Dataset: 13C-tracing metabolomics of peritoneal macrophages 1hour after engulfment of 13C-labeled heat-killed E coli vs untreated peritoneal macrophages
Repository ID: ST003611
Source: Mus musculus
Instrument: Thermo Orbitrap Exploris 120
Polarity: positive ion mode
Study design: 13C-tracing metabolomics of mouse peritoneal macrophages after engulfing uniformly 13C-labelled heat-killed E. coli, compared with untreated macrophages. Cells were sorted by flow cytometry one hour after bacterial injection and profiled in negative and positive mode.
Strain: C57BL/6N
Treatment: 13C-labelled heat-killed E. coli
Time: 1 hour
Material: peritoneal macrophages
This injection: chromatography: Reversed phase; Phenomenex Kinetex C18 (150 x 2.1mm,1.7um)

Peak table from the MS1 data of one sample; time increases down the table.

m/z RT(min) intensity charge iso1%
99.056 3.22 1.3e6 - -
97.076 3.22 1.2e6 - -
101.071 3.22 9.7e5 - -
113.071 3.22 9.6e5 - -
111.092 3.22 9.1e5 - -
153.113 3.22 6.7e5 - -
122.071 3.22 4.7e5 - -
151.098 3.22 3.7e5 - -
163.098 3.22 3.7e5 - -
113.108 3.22 3.2e5 - -
167.129 3.22 3.0e5 - -
165.114 3.22 2.5e5 - -
155.129 3.22 2.5e5 - -
149.082 3.22 2.1e5 - -
74.060 3.22 2.0e5 - -
169.145 3.22 2.0e5 - -
95.061 3.22 1.9e5 - -
152.118 3.22 1.8e5 - -
109.076 3.22 1.5e5 - -
161.082 3.22 1.5e5 - -
194.140 3.22 1.5e5 - -
192.124 3.22 1.3e5 - -
72.081 3.22 1.3e5 - -
177.113 3.22 1.2e5 - -
181.145 3.22 1.2e5 - -
623.169 3.22 1.1e5 1 46
196.156 3.22 1.1e5 - -
178.109 3.22 1.1e5 - -
138.066 3.22 9.3e4 - -
180.124 3.22 9.1e4 - -
108.068 3.22 7.7e4 - -
148.087 3.22 6.8e4 - -
166.134 3.22 6.2e4 - -
668.227 3.22 1.3e5 1 48
175.098 3.22 8.2e4 - -
645.151 3.23 4.2e5 1 53
598.489 3.23 2.6e5 1 45
647.944 3.23 2.1e5 2 71
464.314 3.23 1.8e5 - -
603.445 3.23 1.7e5 1 34
645.466 3.23 1.5e5 2 96
71.133 3.23 7.5e4 - -
90.977 3.23 1.0e6 - -
650.421 3.23 7.0e4 2 70
832.665 3.24 6.4e4 1 50
554.463 3.24 2.7e5 1 37
628.408 3.24 7.5e4 2 80
97.076 3.24 6.6e5 - -
101.071 3.24 5.4e5 - -
625.931 3.24 2.1e5 2 70
113.108 3.24 2.1e5 - -
559.418 3.24 1.8e5 1 44
623.453 3.24 1.7e5 2 72
686.183 3.24 1.5e5 1 56
131.082 3.24 1.3e5 - -
129.066 3.24 1.3e5 - -
115.050 3.24 1.1e5 - -
86.079 3.24 9.9e4 - -
115.087 3.24 6.9e4 - -
137.082 3.24 6.5e4 - -
129.122 3.24 5.5e4 - -
111.522 3.25 6.8e4 - -
99.056 3.26 8.4e5 - -
124.087 3.26 8.3e5 - -
113.071 3.26 5.3e5 - -
74.060 3.26 1.9e5 - -
95.061 3.26 1.3e5 - -
606.396 3.26 7.9e4 2 64
515.393 3.26 2.8e5 1 28
603.917 3.26 2.3e5 2 62
601.440 3.26 2.3e5 2 55
510.437 3.26 2.1e5 1 32
471.366 3.28 3.8e5 1 27
581.904 3.28 2.4e5 2 68
579.427 3.28 2.0e5 2 61
466.410 3.28 1.7e5 1 28
110.522 3.28 1.2e5 - -
584.382 3.28 1.1e5 2 56
720.552 3.29 5.7e4 - -
427.339 3.29 3.9e5 1 20
553.390 3.29 3.9e5 1 33
422.384 3.29 1.6e5 1 27
626.216 3.29 8.2e4 1 44
559.891 3.30 2.8e5 2 56
557.413 3.30 2.2e5 2 69
562.369 3.30 1.2e5 2 44
689.177 3.30 7.5e4 1 55
684.221 3.30 7.4e4 - -
110.071 3.30 1.3e6 1 5
111.092 3.30 1.0e6 - -
101.071 3.30 9.2e5 - -
112.087 3.30 8.4e5 - -
163.098 3.30 5.6e5 - -
151.098 3.30 5.4e5 - -
122.071 3.30 5.2e5 - -
99.092 3.30 4.8e5 - -
138.103 3.30 3.7e5 - -
140.118 3.30 2.5e5 - -
129.066 3.30 2.3e5 - -
152.118 3.30 2.1e5 - -
